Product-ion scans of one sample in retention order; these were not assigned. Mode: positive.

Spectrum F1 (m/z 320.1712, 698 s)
101.050 : 31, 102.997 : 27, 113.067 : 10, 125.128 : 9, 144.922 : 36, 163.093 : 43, 181.899 : 47, 202.904 : 100, 203.058 : 14, 225.877 : 32

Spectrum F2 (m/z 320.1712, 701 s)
100.047 : 100, 103.013 : 81, 107.063 : 51, 149.059 : 19, 154.077 : 17, 161.892 : 20, 184.907 : 19, 202.912 : 88, 220.918 : 22, 254.072 : 18

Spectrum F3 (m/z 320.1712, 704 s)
100.049 : 100, 116.110 : 3, 122.934 : 6, 125.058 : 26, 125.103 : 3, 137.071 : 6, 163.123 : 17, 198.930 : 6, 202.921 : 17, 293.043 : 4

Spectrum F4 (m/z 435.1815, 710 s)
254.080 : 13, 255.121 : 11, 256.117 : 6, 282.112 : 6, 283.120 : 100, 284.123 : 23, 285.130 : 8, 299.113 : 12, 311.149 : 11, 312.157 : 7

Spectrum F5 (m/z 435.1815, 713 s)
166.097 : 6, 254.080 : 16, 255.119 : 14, 283.119 : 100, 284.123 : 21, 285.132 : 6, 299.114 : 16, 311.147 : 10, 312.158 : 6, 331.087 : 5

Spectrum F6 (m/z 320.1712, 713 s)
100.046 : 100, 112.116 : 40, 125.069 : 10, 134.890 : 67, 167.096 : 48, 176.917 : 15, 182.909 : 12, 189.913 : 28, 200.894 : 23, 202.900 : 13

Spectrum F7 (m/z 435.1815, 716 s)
166.097 : 6, 254.081 : 16, 255.123 : 17, 282.111 : 7, 283.118 : 100, 284.126 : 18, 285.128 : 7, 299.113 : 14, 311.147 : 8, 331.089 : 7

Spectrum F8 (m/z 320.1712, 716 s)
100.048 : 100, 100.076 : 82, 100.928 : 23, 126.967 : 22, 127.036 : 56, 136.928 : 22, 152.900 : 49, 188.927 : 22, 200.930 : 29, 202.905 : 54

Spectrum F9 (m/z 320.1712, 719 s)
100.047 : 80, 101.058 : 24, 102.050 : 37, 116.919 : 26, 140.957 : 23, 145.062 : 60, 164.908 : 27, 198.935 : 29, 199.960 : 18, 202.908 : 100

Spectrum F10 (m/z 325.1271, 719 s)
128.105 : 11, 137.057 : 37, 141.071 : 18, 151.036 : 15, 163.063 : 15, 178.997 : 100, 202.909 : 32, 216.870 : 9, 220.923 : 16, 249.884 : 41

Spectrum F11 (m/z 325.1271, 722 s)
133.910 : 14, 154.897 : 34, 160.965 : 19, 192.877 : 23, 202.905 : 100, 204.898 : 15, 220.910 : 76, 221.081 : 35, 222.912 : 14, 266.881 : 27

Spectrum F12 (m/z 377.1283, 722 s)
122.037 : 11, 136.050 : 45, 213.074 : 13, 226.090 : 11, 227.090 : 14, 255.119 : 53, 256.123 : 16, 283.121 : 28, 284.126 : 100, 285.129 : 30

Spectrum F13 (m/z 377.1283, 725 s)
136.051 : 22, 166.103 : 21, 226.083 : 23, 227.092 : 25, 255.122 : 75, 256.095 : 58, 269.102 : 21, 283.124 : 24, 284.129 : 100, 285.135 : 28

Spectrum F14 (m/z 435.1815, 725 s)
110.085 : 15, 166.099 : 14, 214.088 : 11, 227.088 : 10, 254.075 : 25, 255.119 : 23, 283.120 : 100, 284.120 : 27, 311.150 : 12, 331.090 : 8

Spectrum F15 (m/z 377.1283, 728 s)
136.051 : 24, 166.097 : 15, 227.090 : 12, 255.108 : 26, 256.101 : 30, 283.121 : 25, 284.126 : 100, 285.130 : 20, 312.154 : 24, 331.084 : 15

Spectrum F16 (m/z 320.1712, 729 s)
100.050 : 43, 101.059 : 31, 120.945 : 18, 122.951 : 50, 136.059 : 14, 170.090 : 26, 173.894 : 31, 184.900 : 16, 202.908 : 100, 220.915 : 65

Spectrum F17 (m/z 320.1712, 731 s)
100.049 : 71, 101.050 : 42, 102.094 : 33, 112.110 : 43, 158.871 : 21, 160.001 : 26, 184.893 : 100, 188.903 : 47, 202.905 : 69, 208.111 : 29

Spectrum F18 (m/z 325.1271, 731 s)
101.048 : 39, 113.858 : 16, 120.047 : 37, 156.882 : 31, 180.872 : 48, 188.912 : 20, 202.905 : 100, 204.011 : 15, 220.916 : 45, 228.871 : 29

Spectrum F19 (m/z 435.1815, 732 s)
136.066 : 20, 215.110 : 25, 239.097 : 20, 254.077 : 22, 267.083 : 42, 283.118 : 100, 284.122 : 39, 286.126 : 25, 297.120 : 23, 312.157 : 22

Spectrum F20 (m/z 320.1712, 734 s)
100.044 : 100, 108.990 : 49, 136.060 : 38, 143.061 : 47, 152.905 : 60, 152.951 : 42, 188.925 : 46, 202.825 : 45, 202.903 : 86, 220.908 : 50

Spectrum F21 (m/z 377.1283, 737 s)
136.050 : 43, 166.098 : 22, 227.093 : 24, 241.081 : 16, 255.119 : 52, 256.099 : 36, 283.120 : 39, 284.127 : 100, 285.131 : 27, 312.157 : 39

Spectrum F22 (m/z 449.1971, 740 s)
254.080 : 14, 255.119 : 10, 282.113 : 8, 283.119 : 100, 284.124 : 24, 285.130 : 6, 299.115 : 11, 311.151 : 13, 312.158 : 18, 331.089 : 6

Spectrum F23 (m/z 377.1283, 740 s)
136.050 : 27, 166.097 : 21, 227.097 : 14, 255.114 : 34, 256.099 : 19, 269.103 : 16, 283.120 : 31, 284.127 : 100, 285.131 : 19, 312.157 : 26

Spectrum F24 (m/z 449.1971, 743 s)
254.080 : 12, 255.120 : 12, 282.112 : 6, 283.119 : 100, 284.123 : 28, 285.132 : 6, 299.114 : 13, 311.150 : 18, 312.158 : 18, 331.086 : 6

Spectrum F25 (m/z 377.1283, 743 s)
136.050 : 22, 166.097 : 21, 227.094 : 18, 255.115 : 45, 256.105 : 27, 269.102 : 19, 283.120 : 32, 284.126 : 100, 285.128 : 16, 312.157 : 25

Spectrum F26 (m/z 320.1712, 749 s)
100.044 : 100, 101.043 : 27, 109.103 : 16, 133.098 : 18, 180.919 : 26, 202.905 : 40, 211.870 : 12, 256.843 : 10, 297.691 : 12, 310.097 : 7

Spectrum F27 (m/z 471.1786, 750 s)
109.097 : 46, 125.060 : 27, 199.948 : 31, 222.136 : 47, 242.844 : 38, 245.054 : 22, 309.099 : 21, 317.105 : 31, 334.147 : 26, 347.755 : 100

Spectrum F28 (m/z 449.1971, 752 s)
254.080 : 12, 255.121 : 13, 282.110 : 7, 283.119 : 100, 284.122 : 28, 285.131 : 7, 299.114 : 13, 311.150 : 17, 312.157 : 19, 331.086 : 6

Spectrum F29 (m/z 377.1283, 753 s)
136.050 : 35, 166.097 : 24, 255.119 : 60, 256.101 : 30, 269.105 : 23, 283.117 : 47, 284.127 : 100, 285.126 : 28, 312.157 : 33, 331.084 : 15

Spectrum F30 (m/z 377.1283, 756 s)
136.051 : 22, 166.095 : 27, 228.100 : 16, 255.120 : 48, 256.095 : 25, 283.119 : 27, 284.126 : 100, 285.131 : 20, 312.158 : 20, 331.094 : 19

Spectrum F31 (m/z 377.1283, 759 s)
136.048 : 36, 166.098 : 28, 227.095 : 21, 255.100 : 32, 256.098 : 25, 269.111 : 12, 283.119 : 24, 284.126 : 100, 285.126 : 17, 312.156 : 17

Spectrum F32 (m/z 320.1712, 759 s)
100.047 : 100, 110.976 : 25, 123.076 : 35, 125.063 : 20, 131.958 : 62, 136.930 : 41, 184.895 : 14, 202.907 : 79, 220.925 : 90, 244.887 : 21

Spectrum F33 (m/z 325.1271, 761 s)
145.012 : 33, 146.931 : 17, 156.879 : 51, 186.912 : 17, 198.916 : 16, 202.853 : 27, 202.902 : 100, 220.876 : 26, 220.914 : 39, 241.122 : 19

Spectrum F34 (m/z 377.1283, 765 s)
166.095 : 43, 213.091 : 28, 228.101 : 32, 255.123 : 26, 256.090 : 45, 269.096 : 27, 283.124 : 51, 284.128 : 100, 312.162 : 54, 331.075 : 34

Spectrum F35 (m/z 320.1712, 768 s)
100.049 : 100, 101.058 : 54, 118.085 : 57, 118.944 : 41, 159.920 : 48, 161.897 : 27, 198.933 : 49, 200.918 : 30, 201.133 : 30, 202.909 : 37

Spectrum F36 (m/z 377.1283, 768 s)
136.048 : 36, 224.076 : 26, 227.079 : 25, 255.126 : 30, 256.127 : 23, 269.097 : 39, 283.114 : 68, 284.125 : 100, 312.163 : 34, 331.092 : 27

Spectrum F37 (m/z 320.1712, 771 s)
100.046 : 100, 116.029 : 11, 144.909 : 10, 166.922 : 6, 182.918 : 6, 184.911 : 6, 202.907 : 41, 208.927 : 30, 214.854 : 7, 220.938 : 12

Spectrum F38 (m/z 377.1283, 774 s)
119.059 : 34, 136.048 : 82, 136.084 : 31, 227.088 : 36, 229.107 : 27, 242.077 : 32, 255.125 : 59, 256.113 : 27, 284.128 : 100, 312.158 : 37

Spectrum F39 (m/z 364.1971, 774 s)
108.043 : 20, 131.968 : 28, 136.062 : 27, 142.032 : 26, 164.107 : 54, 195.076 : 9, 232.866 : 100, 244.830 : 10, 245.993 : 7, 274.832 : 29

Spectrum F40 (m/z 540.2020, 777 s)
120.038 : 14, 123.049 : 21, 225.061 : 20, 254.076 : 17, 283.120 : 100, 296.134 : 12, 299.103 : 13, 311.151 : 77, 312.155 : 59, 313.155 : 23

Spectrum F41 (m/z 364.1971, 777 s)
123.062 : 43, 142.039 : 100, 142.185 : 17, 152.109 : 29, 156.885 : 24, 156.908 : 18, 159.053 : 20, 202.031 : 78, 214.856 : 47, 232.862 : 22

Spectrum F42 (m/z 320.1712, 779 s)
100.047 : 100, 109.968 : 24, 113.904 : 26, 131.000 : 30, 180.884 : 29, 182.095 : 18, 184.895 : 30, 192.114 : 18, 202.906 : 26, 215.871 : 32

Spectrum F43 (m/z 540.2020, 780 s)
123.053 : 20, 278.118 : 16, 283.120 : 100, 284.119 : 23, 311.151 : 98, 312.156 : 70, 332.088 : 27, 360.115 : 27, 377.120 : 40, 419.142 : 20

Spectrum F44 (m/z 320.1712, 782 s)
100.047 : 100, 125.061 : 5, 134.983 : 25, 136.062 : 15, 140.964 : 14, 149.070 : 4, 162.940 : 4, 202.909 : 31, 232.808 : 7, 309.203 : 5

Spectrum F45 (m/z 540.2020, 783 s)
122.085 : 25, 256.129 : 24, 282.112 : 20, 283.116 : 96, 284.117 : 29, 311.151 : 100, 312.151 : 66, 313.162 : 36, 361.124 : 29, 377.116 : 24

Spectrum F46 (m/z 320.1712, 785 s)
100.049 : 94, 103.996 : 16, 111.043 : 38, 124.134 : 9, 125.056 : 42, 134.897 : 10, 142.919 : 17, 184.887 : 96, 202.909 : 100, 262.881 : 17

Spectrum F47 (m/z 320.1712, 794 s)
100.047 : 100, 107.083 : 16, 123.041 : 33, 123.071 : 20, 125.056 : 21, 136.908 : 22, 140.953 : 65, 180.913 : 28, 184.896 : 30, 202.910 : 29

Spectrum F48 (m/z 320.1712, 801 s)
100.048 : 100, 100.117 : 6, 142.917 : 9, 163.932 : 10, 198.916 : 4, 202.908 : 68, 204.914 : 6, 215.883 : 5, 220.869 : 5, 315.999 : 4

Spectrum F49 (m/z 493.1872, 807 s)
159.080 : 16, 240.099 : 13, 256.093 : 13, 283.114 : 100, 284.131 : 24, 299.105 : 12, 311.146 : 39, 312.151 : 34, 365.098 : 30, 447.173 : 22

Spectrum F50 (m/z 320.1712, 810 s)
100.047 : 100, 100.927 : 16, 109.059 : 15, 111.079 : 12, 115.023 : 56, 122.941 : 16, 159.037 : 12, 197.851 : 18, 202.906 : 17, 205.959 : 21

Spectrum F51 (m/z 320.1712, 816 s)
100.045 : 61, 101.052 : 69, 118.917 : 39, 121.098 : 28, 123.077 : 61, 134.896 : 52, 137.097 : 34, 171.060 : 35, 202.902 : 100, 220.921 : 34

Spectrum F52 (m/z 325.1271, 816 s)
107.904 : 20, 115.029 : 20, 124.000 : 18, 170.862 : 44, 177.949 : 24, 184.894 : 23, 191.891 : 44, 200.931 : 44, 202.908 : 100, 204.906 : 18

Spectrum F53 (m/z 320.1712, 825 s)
100.047 : 42, 101.046 : 33, 107.048 : 40, 129.051 : 30, 133.086 : 31, 174.905 : 28, 202.903 : 24, 220.920 : 41, 224.121 : 19, 260.077 : 100

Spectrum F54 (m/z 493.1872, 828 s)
178.049 : 15, 253.060 : 13, 258.846 : 19, 269.140 : 15, 283.116 : 100, 284.118 : 34, 299.106 : 27, 300.108 : 12, 311.149 : 23, 312.168 : 15

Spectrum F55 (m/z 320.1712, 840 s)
100.047 : 100, 100.927 : 23, 109.102 : 12, 122.881 : 16, 125.062 : 11, 148.915 : 11, 184.888 : 47, 200.925 : 8, 204.935 : 8, 212.868 : 13

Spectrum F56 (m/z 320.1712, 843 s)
100.050 : 100, 119.080 : 8, 124.038 : 14, 136.060 : 9, 144.999 : 6, 168.908 : 6, 181.937 : 4, 202.909 : 48, 220.911 : 11, 267.261 : 6

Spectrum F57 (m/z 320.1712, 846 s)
100.046 : 100, 100.102 : 15, 123.099 : 12, 125.998 : 4, 133.049 : 25, 180.903 : 7, 182.943 : 16, 184.898 : 13, 215.864 : 6, 221.193 : 5

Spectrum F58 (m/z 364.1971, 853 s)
100.046 : 100, 102.991 : 46, 105.061 : 26, 134.893 : 21, 136.060 : 100, 152.904 : 24, 163.945 : 47, 174.091 : 68, 218.085 : 25, 292.839 : 42

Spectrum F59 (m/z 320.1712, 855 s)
100.048 : 100, 123.083 : 38, 130.059 : 14, 132.904 : 70, 184.898 : 13, 193.052 : 24, 202.908 : 45, 204.916 : 45, 242.882 : 17, 274.836 : 64

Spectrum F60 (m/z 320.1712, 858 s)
100.048 : 100, 127.930 : 27, 128.949 : 40, 130.905 : 17, 136.916 : 22, 140.952 : 42, 142.948 : 78, 144.964 : 39, 144.994 : 20, 202.906 : 40

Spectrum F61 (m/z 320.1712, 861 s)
100.046 : 100, 101.052 : 13, 114.954 : 15, 126.059 : 20, 128.934 : 13, 128.954 : 9, 184.909 : 25, 201.126 : 13, 202.905 : 22, 257.130 : 13

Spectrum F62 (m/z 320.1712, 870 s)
100.047 : 100, 119.053 : 11, 123.078 : 12, 144.033 : 30, 144.915 : 8, 177.053 : 8, 198.931 : 6, 202.909 : 18, 212.856 : 11, 240.852 : 26

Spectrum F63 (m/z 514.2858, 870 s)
117.053 : 56, 136.074 : 40, 146.120 : 7, 154.087 : 45, 155.800 : 8, 161.083 : 34, 175.060 : 10, 279.031 : 9, 339.810 : 100, 465.943 : 9

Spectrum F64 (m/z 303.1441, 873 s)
105.946 : 35, 124.955 : 37, 139.860 : 100, 139.928 : 17, 152.940 : 24, 158.075 : 14, 161.060 : 15, 184.041 : 17, 189.060 : 37, 199.137 : 12

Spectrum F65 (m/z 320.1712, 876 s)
100.045 : 73, 105.069 : 16, 114.949 : 20, 118.920 : 11, 129.001 : 15, 180.877 : 10, 180.914 : 30, 184.898 : 21, 202.913 : 100, 220.920 : 15

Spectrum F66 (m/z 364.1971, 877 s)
100.045 : 11, 146.104 : 13, 152.112 : 16, 170.100 : 22, 178.078 : 11, 214.850 : 31, 232.869 : 100, 251.151 : 24, 251.195 : 8, 272.834 : 13

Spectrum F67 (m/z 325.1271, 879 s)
105.038 : 40, 120.967 : 60, 148.911 : 43, 151.070 : 13, 152.070 : 39, 162.895 : 28, 184.911 : 27, 186.911 : 18, 202.907 : 100, 262.894 : 13

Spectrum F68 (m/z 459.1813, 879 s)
136.108 : 30, 167.103 : 19, 180.862 : 25, 197.131 : 17, 237.075 : 15, 249.081 : 28, 284.133 : 66, 312.164 : 100, 313.160 : 16, 360.192 : 18

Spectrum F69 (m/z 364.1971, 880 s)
100.046 : 76, 133.054 : 26, 136.061 : 38, 169.092 : 23, 201.861 : 16, 214.852 : 57, 216.897 : 15, 220.922 : 26, 237.132 : 15, 246.888 : 100

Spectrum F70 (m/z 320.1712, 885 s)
100.047 : 100, 109.062 : 38, 111.046 : 41, 125.069 : 19, 126.060 : 54, 128.874 : 26, 143.080 : 31, 145.923 : 24, 184.889 : 23, 202.901 : 31

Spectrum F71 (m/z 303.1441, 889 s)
112.110 : 100, 118.917 : 66, 118.986 : 55, 122.956 : 20, 132.963 : 37, 158.033 : 37, 161.060 : 21, 182.934 : 27, 196.958 : 26, 197.846 : 19

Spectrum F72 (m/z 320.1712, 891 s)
100.005 : 11, 100.047 : 100, 125.942 : 10, 129.143 : 14, 152.065 : 22, 169.905 : 13, 171.096 : 14, 184.893 : 19, 188.905 : 9, 208.961 : 13

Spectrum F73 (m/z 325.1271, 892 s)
131.013 : 19, 138.975 : 7, 160.926 : 10, 176.880 : 29, 188.909 : 31, 200.916 : 15, 201.855 : 12, 202.908 : 100, 210.839 : 28, 232.859 : 12

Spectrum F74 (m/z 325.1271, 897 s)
133.911 : 32, 137.024 : 42, 145.100 : 14, 173.055 : 29, 175.039 : 25, 176.888 : 19, 184.911 : 15, 190.082 : 54, 202.909 : 30, 220.915 : 100

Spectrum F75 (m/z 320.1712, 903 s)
100.044 : 100, 117.066 : 26, 125.059 : 72, 131.085 : 27, 145.011 : 18, 148.832 : 19, 166.918 : 23, 188.935 : 22, 197.856 : 18, 202.905 : 67

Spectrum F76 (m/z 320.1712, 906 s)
100.049 : 100, 102.048 : 21, 107.080 : 36, 111.868 : 23, 121.075 : 11, 129.049 : 30, 134.909 : 9, 150.952 : 21, 202.910 : 48, 203.871 : 12

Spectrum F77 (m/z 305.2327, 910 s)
105.069 : 100, 107.072 : 21, 109.102 : 22, 142.072 : 39, 144.916 : 23, 163.100 : 30, 184.896 : 22, 202.024 : 41, 217.051 : 64, 220.911 : 56

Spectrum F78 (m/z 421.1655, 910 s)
136.049 : 16, 145.025 : 14, 184.098 : 18, 213.075 : 13, 255.123 : 61, 256.125 : 11, 283.120 : 50, 285.127 : 37, 299.114 : 100, 300.126 : 17

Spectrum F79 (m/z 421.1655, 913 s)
111.093 : 11, 166.096 : 18, 186.063 : 8, 197.085 : 10, 212.086 : 10, 255.123 : 59, 256.130 : 13, 283.117 : 28, 299.114 : 100, 300.110 : 24

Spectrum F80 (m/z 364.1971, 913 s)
120.984 : 53, 133.061 : 39, 136.060 : 100, 161.011 : 56, 201.142 : 47, 201.191 : 9, 212.867 : 27, 231.842 : 16, 232.867 : 73, 262.128 : 8

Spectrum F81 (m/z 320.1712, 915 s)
100.047 : 35, 107.085 : 23, 109.027 : 21, 121.080 : 7, 150.905 : 10, 170.981 : 12, 184.898 : 14, 202.911 : 100, 215.868 : 7, 244.253 : 8

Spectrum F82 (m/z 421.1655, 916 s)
166.095 : 27, 213.077 : 13, 255.125 : 89, 256.123 : 21, 271.074 : 12, 283.115 : 28, 284.133 : 49, 285.139 : 47, 299.115 : 100, 301.130 : 13

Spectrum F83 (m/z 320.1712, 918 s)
100.049 : 100, 100.082 : 15, 101.059 : 17, 139.938 : 26, 140.951 : 15, 142.916 : 24, 154.997 : 10, 180.968 : 11, 202.903 : 17, 244.867 : 25

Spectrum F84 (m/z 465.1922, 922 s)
100.048 : 31, 190.087 : 43, 283.126 : 100, 284.123 : 58, 299.119 : 37, 311.152 : 41, 312.156 : 44, 313.162 : 56, 322.122 : 36, 390.108 : 25

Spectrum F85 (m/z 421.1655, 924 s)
166.096 : 28, 212.061 : 27, 225.072 : 20, 227.084 : 14, 255.124 : 95, 256.125 : 47, 283.124 : 43, 285.138 : 37, 299.114 : 100, 300.112 : 15

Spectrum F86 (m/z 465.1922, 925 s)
228.886 : 22, 256.122 : 19, 271.105 : 20, 283.121 : 100, 284.126 : 38, 298.132 : 23, 299.119 : 30, 311.157 : 50, 312.159 : 91, 313.161 : 46

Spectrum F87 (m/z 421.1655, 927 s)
136.057 : 22, 159.074 : 11, 166.102 : 10, 227.124 : 13, 255.124 : 100, 256.126 : 11, 283.122 : 32, 285.132 : 14, 299.112 : 63, 300.114 : 21

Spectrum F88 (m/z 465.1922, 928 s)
107.084 : 11, 166.093 : 13, 238.039 : 12, 254.071 : 12, 270.063 : 8, 283.120 : 100, 298.123 : 8, 299.113 : 21, 312.157 : 58, 313.164 : 12

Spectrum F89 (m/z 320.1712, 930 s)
100.047 : 100, 101.047 : 9, 108.048 : 11, 109.072 : 12, 137.916 : 43, 184.898 : 8, 202.908 : 57, 217.049 : 17, 220.928 : 12, 232.863 : 8

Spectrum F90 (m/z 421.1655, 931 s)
133.098 : 24, 166.097 : 59, 225.082 : 19, 226.087 : 30, 227.132 : 17, 255.126 : 71, 256.115 : 17, 283.116 : 30, 299.114 : 100, 300.118 : 25

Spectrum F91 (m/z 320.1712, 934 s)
100.044 : 100, 101.058 : 9, 121.062 : 21, 130.993 : 30, 136.936 : 16, 140.924 : 23, 184.887 : 23, 201.920 : 34, 202.905 : 41, 220.915 : 41

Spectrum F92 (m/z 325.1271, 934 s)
120.963 : 30, 134.962 : 28, 136.920 : 41, 146.055 : 27, 152.902 : 71, 168.904 : 24, 176.077 : 40, 202.909 : 100, 212.882 : 57, 262.887 : 24

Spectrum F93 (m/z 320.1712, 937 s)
100.047 : 100, 100.882 : 14, 101.051 : 15, 109.020 : 35, 154.083 : 11, 171.063 : 49, 202.908 : 85, 215.869 : 16, 227.990 : 39, 244.872 : 19

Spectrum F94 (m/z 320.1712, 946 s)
100.049 : 100, 101.055 : 13, 125.064 : 8, 127.980 : 6, 150.828 : 5, 159.111 : 6, 175.086 : 6, 188.907 : 24, 202.909 : 46, 204.129 : 13

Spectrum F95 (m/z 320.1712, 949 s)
100.051 : 100, 106.084 : 9, 114.920 : 14, 125.058 : 10, 143.009 : 17, 153.006 : 9, 183.926 : 16, 197.904 : 24, 202.917 : 20, 244.888 : 13

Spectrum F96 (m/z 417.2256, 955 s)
118.063 : 23, 125.017 : 54, 208.095 : 20, 223.844 : 22, 250.882 : 23, 261.832 : 94, 280.880 : 39, 286.811 : 43, 299.111 : 46, 322.846 : 100

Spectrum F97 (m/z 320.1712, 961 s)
100.047 : 100, 100.963 : 27, 119.085 : 19, 125.062 : 23, 131.006 : 15, 132.074 : 19, 140.917 : 19, 156.884 : 17, 173.119 : 17, 202.905 : 34

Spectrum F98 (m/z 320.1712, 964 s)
100.048 : 100, 101.016 : 11, 118.084 : 21, 122.946 : 13, 126.061 : 17, 150.018 : 20, 152.900 : 9, 202.902 : 18, 240.861 : 24, 257.011 : 5

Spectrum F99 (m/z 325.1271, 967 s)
103.957 : 10, 107.086 : 19, 128.052 : 11, 133.102 : 10, 187.870 : 9, 188.907 : 22, 188.940 : 25, 202.906 : 100, 241.973 : 15, 262.876 : 13

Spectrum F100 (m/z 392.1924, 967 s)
100.045 : 100, 113.072 : 24, 130.991 : 15, 153.072 : 28, 180.211 : 14, 221.075 : 25, 232.863 : 20, 239.048 : 34, 272.837 : 19, 318.821 : 21

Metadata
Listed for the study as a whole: mouse, rat, dog, Homo sapiens
Mass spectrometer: 6530 QTOF
Material: liver microsomes
Time: 4 hours
Project: sildenafil 5 species in vitro 4 hours data.
Tags: sildeanfil, meatoblism, 5 speicis
MassIVE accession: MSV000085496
